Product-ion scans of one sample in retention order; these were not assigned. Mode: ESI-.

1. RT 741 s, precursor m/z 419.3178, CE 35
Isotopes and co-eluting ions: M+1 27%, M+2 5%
387.170 Th, 27
357.281 Th, 100
329.652 Th, 26
302.693 Th, 28
212.197 Th, 26
148.949 Th, 26
89.024 Th, 58
83.053 Th, 26

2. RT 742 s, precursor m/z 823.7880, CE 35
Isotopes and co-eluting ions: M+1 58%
823.788 Th, 100
777.535 Th, 12
754.203 Th, 4
522.968 Th, 3
512.357 Th, 4
500.589 Th, 4
443.519 Th, 5
405.890 Th, 4
284.734 Th, 4
283.262 Th, 7
281.247 Th, 32
276.212 Th, 3
255.232 Th, 12
190.080 Th, 4
148.088 Th, 3
139.940 Th, 3
125.840 Th, 2
121.164 Th, 2
110.006 Th, 2
102.981 Th, 2
94.988 Th, 2
89.923 Th, 2

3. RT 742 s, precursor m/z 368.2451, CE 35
357.433 Th, 22
345.014 Th, 26
324.092 Th, 100
322.281 Th, 29
296.097 Th, 37
224.076 Th, 43
199.044 Th, 35
179.072 Th, 26

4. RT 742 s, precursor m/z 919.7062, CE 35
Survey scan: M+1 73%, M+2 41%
874.703 Th, 43
742.607 Th, 100
741.605 Th, 20
628.520 Th, 2
610.508 Th, 3

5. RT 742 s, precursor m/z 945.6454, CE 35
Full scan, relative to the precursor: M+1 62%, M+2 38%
760.112 Th, 59
714.980 Th, 60
634.556 Th, 65
506.769 Th, 78
302.243 Th, 51
267.786 Th, 63
249.307 Th, 62
164.961 Th, 52
149.035 Th, 47
112.985 Th, 100

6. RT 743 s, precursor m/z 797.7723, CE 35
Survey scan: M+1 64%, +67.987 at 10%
797.772 Th, 100
617.961 Th, 2
567.709 Th, 3
306.851 Th, 2
302.790 Th, 2
283.262 Th, 13
281.247 Th, 11
269.249 Th, 2
255.231 Th, 33
253.215 Th, 2
252.770 Th, 2
227.200 Th, 10
224.165 Th, 2
222.248 Th, 2
206.970 Th, 2
199.169 Th, 2
113.968 Th, 1
95.103 Th, 1

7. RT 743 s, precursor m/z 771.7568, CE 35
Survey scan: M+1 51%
771.756 Th, 100
724.651 Th, 2
483.653 Th, 2
331.071 Th, 2
319.375 Th, 2
305.986 Th, 2
283.262 Th, 9
255.231 Th, 37
237.221 Th, 4
227.200 Th, 20
204.014 Th, 1
199.169 Th, 2
199.065 Th, 1
196.834 Th, 2
122.164 Th, 1
94.856 Th, 1

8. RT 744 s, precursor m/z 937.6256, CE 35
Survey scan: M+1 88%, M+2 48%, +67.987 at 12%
892.623 Th, 100
876.591 Th, 10
760.529 Th, 9
652.946 Th, 8
617.182 Th, 9
511.506 Th, 7
484.666 Th, 7
472.414 Th, 8
460.281 Th, 7
444.915 Th, 6
363.688 Th, 6
302.222 Th, 7
296.323 Th, 7
200.885 Th, 8
139.089 Th, 6
138.868 Th, 6
121.862 Th, 4
108.986 Th, 4
107.954 Th, 5

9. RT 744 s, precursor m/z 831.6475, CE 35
699.557 Th, 57
682.015 Th, 32
665.649 Th, 36
479.983 Th, 36
317.038 Th, 28
314.815 Th, 28
261.086 Th, 32
218.915 Th, 29
213.964 Th, 26
174.171 Th, 25
170.938 Th, 27
122.142 Th, 20
112.985 Th, 100
109.129 Th, 16

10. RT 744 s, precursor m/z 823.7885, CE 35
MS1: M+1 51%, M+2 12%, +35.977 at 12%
823.787 Th, 100
797.132 Th, 5
777.534 Th, 16
689.395 Th, 6
688.196 Th, 4
678.102 Th, 5
513.058 Th, 5
317.659 Th, 4
281.247 Th, 42
253.216 Th, 7
238.782 Th, 4
227.201 Th, 4
187.127 Th, 4
146.946 Th, 3
94.112 Th, 2

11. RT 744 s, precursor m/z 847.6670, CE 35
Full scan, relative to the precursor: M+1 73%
834.325 Th, 18
801.660 Th, 65
669.565 Th, 100
627.516 Th, 59
514.223 Th, 20
370.945 Th, 16
310.072 Th, 20
278.791 Th, 21
246.754 Th, 15
236.097 Th, 17
157.811 Th, 13
94.001 Th, 9
93.881 Th, 9

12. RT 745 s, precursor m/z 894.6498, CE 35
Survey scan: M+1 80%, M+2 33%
820.066 Th, 100
780.597 Th, 88
764.310 Th, 87
577.634 Th, 93
543.658 Th, 100
141.972 Th, 63
141.027 Th, 69

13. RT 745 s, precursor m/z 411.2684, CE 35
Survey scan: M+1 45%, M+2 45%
349.008 Th, 63
226.066 Th, 66
216.029 Th, 57
189.045 Th, 56
154.862 Th, 56
78.918 Th, 100

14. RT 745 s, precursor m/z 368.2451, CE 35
342.311 Th, 26
324.091 Th, 100
296.098 Th, 53
199.045 Th, 26
183.049 Th, 24
173.892 Th, 23
128.150 Th, 21
127.118 Th, 21

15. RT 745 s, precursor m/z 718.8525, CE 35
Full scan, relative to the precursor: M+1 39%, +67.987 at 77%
672.365 Th, 29
513.665 Th, 25
425.354 Th, 25
378.918 Th, 40
354.369 Th, 24
346.193 Th, 29
244.261 Th, 22
242.943 Th, 46
174.956 Th, 100
158.994 Th, 23
147.096 Th, 27
104.852 Th, 27
82.012 Th, 23

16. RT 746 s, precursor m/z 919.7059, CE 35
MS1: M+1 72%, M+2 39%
874.702 Th, 47
742.606 Th, 100
741.604 Th, 21
609.507 Th, 2

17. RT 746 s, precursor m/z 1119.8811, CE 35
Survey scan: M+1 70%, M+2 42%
1055.861 Th, 15
941.780 Th, 100
773.412 Th, 8
576.194 Th, 8
413.829 Th, 8
281.325 Th, 7
278.083 Th, 7
266.007 Th, 9
151.047 Th, 5
140.158 Th, 5
126.080 Th, 5
110.077 Th, 4

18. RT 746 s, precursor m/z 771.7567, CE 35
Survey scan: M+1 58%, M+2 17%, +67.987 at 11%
771.756 Th, 100
487.139 Th, 3
359.252 Th, 3
283.263 Th, 12
255.231 Th, 30
227.200 Th, 17
199.169 Th, 4
114.852 Th, 2
102.952 Th, 2

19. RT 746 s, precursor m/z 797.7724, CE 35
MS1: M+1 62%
797.772 Th, 100
338.998 Th, 4
283.263 Th, 6
281.247 Th, 27
255.231 Th, 18
253.215 Th, 7
227.200 Th, 5
205.932 Th, 3
178.016 Th, 3
156.161 Th, 3
133.056 Th, 3
110.989 Th, 2
103.131 Th, 2
102.963 Th, 2

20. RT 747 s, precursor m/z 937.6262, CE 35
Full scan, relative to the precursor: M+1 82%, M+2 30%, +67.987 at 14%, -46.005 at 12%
892.623 Th, 100
760.525 Th, 13
423.045 Th, 9
245.056 Th, 7
227.088 Th, 7
217.977 Th, 7
182.003 Th, 6
181.186 Th, 7
137.954 Th, 5
136.932 Th, 6
132.969 Th, 6
132.904 Th, 6
120.850 Th, 5

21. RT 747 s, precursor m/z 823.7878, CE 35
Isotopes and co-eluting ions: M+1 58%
823.787 Th, 100
777.536 Th, 38
776.855 Th, 9
559.573 Th, 9
410.665 Th, 9
285.123 Th, 8
283.191 Th, 9
281.247 Th, 57
253.216 Th, 11
242.061 Th, 11
240.063 Th, 8
145.940 Th, 7
113.123 Th, 6
113.017 Th, 5
103.948 Th, 5
92.885 Th, 5

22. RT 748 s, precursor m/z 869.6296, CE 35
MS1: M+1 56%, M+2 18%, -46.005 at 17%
398.843 Th, 100
331.857 Th, 92
246.983 Th, 81
246.968 Th, 92
206.027 Th, 86
185.176 Th, 91
171.881 Th, 79
140.962 Th, 78
115.004 Th, 60
109.939 Th, 69
101.103 Th, 50
98.895 Th, 48

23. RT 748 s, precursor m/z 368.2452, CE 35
324.092 Th, 100
273.286 Th, 24
254.050 Th, 27
229.212 Th, 28
224.076 Th, 29
199.045 Th, 37
189.152 Th, 28
170.832 Th, 29
122.927 Th, 23
104.951 Th, 23
83.941 Th, 25

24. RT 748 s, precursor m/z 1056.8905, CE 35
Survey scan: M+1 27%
1056.889 Th, 100
1034.322 Th, 3
999.824 Th, 4
624.846 Th, 3
533.182 Th, 3
348.314 Th, 3
268.237 Th, 3
182.220 Th, 3
142.041 Th, 3
122.154 Th, 2
112.985 Th, 3

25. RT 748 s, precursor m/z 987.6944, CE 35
941.780 Th, 100
819.577 Th, 5
757.507 Th, 4
687.484 Th, 7
588.362 Th, 3
414.433 Th, 3
414.395 Th, 3
285.686 Th, 3
246.205 Th, 3
236.232 Th, 3
220.799 Th, 3
190.795 Th, 2
178.832 Th, 2
162.835 Th, 2
121.087 Th, 2
112.985 Th, 5

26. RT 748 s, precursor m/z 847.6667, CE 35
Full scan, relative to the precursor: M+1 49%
801.662 Th, 61
669.564 Th, 100
627.519 Th, 90
300.286 Th, 17
244.944 Th, 21
173.030 Th, 16
150.838 Th, 14
127.878 Th, 12
104.877 Th, 10
101.029 Th, 9

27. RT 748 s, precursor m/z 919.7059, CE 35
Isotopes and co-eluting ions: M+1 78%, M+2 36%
874.703 Th, 41
742.607 Th, 100
741.605 Th, 20
610.510 Th, 3

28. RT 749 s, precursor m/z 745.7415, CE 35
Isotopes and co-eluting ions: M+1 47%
745.742 Th, 100
671.007 Th, 18
638.736 Th, 16
634.915 Th, 16
616.775 Th, 16
435.003 Th, 17
348.906 Th, 16
304.895 Th, 15
255.231 Th, 34
227.200 Th, 23
217.044 Th, 15
212.834 Th, 15
88.889 Th, 8

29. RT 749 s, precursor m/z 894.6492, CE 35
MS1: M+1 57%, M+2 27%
508.326 Th, 91
503.949 Th, 85
371.943 Th, 100
272.000 Th, 83
243.150 Th, 83
172.974 Th, 70
94.007 Th, 44

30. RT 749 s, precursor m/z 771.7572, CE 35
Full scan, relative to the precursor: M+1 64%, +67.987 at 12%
771.757 Th, 100
668.394 Th, 11
618.292 Th, 11
526.168 Th, 10
305.995 Th, 9
283.262 Th, 12
281.247 Th, 12
255.232 Th, 20
227.200 Th, 13
205.191 Th, 9
170.049 Th, 10
147.954 Th, 8
144.141 Th, 7
109.917 Th, 6
104.917 Th, 5
91.979 Th, 5

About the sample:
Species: Homo sapiens
Acquired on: Obitrap ID-X Tribrid
Run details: material: tibial bone; clinical group: deceased body donor; method: HILIC, negative ESI, metabolomics; time: 219 days post-mortem; decomposition stage: Skeletonised
Data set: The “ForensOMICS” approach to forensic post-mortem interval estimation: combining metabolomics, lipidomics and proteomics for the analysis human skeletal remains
